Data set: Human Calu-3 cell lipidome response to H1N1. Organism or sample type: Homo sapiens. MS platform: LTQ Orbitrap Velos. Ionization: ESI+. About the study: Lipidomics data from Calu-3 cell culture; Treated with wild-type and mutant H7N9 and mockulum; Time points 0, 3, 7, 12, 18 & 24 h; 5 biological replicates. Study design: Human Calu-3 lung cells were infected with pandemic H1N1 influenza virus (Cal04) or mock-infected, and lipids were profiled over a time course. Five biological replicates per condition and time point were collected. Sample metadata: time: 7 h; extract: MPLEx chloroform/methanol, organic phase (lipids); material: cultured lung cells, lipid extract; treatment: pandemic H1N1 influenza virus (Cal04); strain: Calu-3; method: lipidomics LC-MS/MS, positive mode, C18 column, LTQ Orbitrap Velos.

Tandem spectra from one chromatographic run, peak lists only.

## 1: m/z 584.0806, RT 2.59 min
[103.0374, 177];[114.0898, 1000];[133.0839, 163];[184.0698, 204];[209.1615, 169];[227.1711, 212];[228.1556, 291];[340.2552, 170];[341.2368, 173];[453.3333, 136]

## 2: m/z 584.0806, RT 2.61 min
[405.0653, 475];[485.9780, 166];[540.4791, 138];[549.2834, 152];[565.3184, 297];[566.3488, 1000];[567.2700, 435];[574.6695, 543];[575.8169, 573];[576.4489, 202]

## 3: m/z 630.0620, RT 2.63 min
[426.9828, 1000];[532.0432, 36];[567.5082, 36];[574.1084, 57];[585.4909, 31];[606.4020, 34];[612.1537, 159];[613.2662, 36];[621.0422, 147];[623.1898, 48]

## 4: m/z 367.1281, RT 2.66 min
[114.0240, 28];[159.9917, 1000];[208.0473, 203];[232.0500, 57];[335.0554, 200];[349.0320, 24]

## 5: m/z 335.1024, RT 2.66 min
[91.0532, 100];[98.9830, 126];[114.0359, 106];[160.0405, 1000];[173.0185, 92];[176.0682, 653];[189.0667, 182];[217.0612, 381];[220.0398, 86];[335.1016, 413]

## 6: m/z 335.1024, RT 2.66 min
[159.9783, 1000];[173.0510, 40];[176.0308, 507];[216.9814, 139];[261.0562, 122];[317.1810, 91]

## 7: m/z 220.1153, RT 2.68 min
[90.1020, 290];[174.1075, 24];[176.1126, 30];[184.1179, 141];[202.0793, 1000];[203.0339, 28]

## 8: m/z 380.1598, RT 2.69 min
[159.9590, 798];[233.1226, 157];[251.0347, 189];[282.1653, 46];[335.0478, 1000];[348.1127, 78];[362.1175, 266];[363.2843, 141];[370.3379, 45];[372.8722, 60]

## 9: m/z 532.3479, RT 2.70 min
[319.1049, 41];[375.1675, 1000];[431.2289, 814];[487.2904, 311];[532.3483, 55]

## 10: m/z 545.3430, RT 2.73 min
[415.9987, 168];[489.2484, 203];[500.1556, 194];[501.2329, 192];[513.0359, 170];[526.2811, 221];[527.3448, 1000];[528.3231, 271];[536.5601, 145];[538.9551, 248]

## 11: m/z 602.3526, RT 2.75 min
[414.4235, 216];[558.1632, 293];[566.4075, 319];[569.5533, 276];[571.6849, 402];[575.9592, 352];[580.7862, 261];[584.3165, 1000];[587.2564, 221];[598.3079, 310]

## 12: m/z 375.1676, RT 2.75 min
[263.0433, 489];[319.1050, 1000];[375.1671, 576]
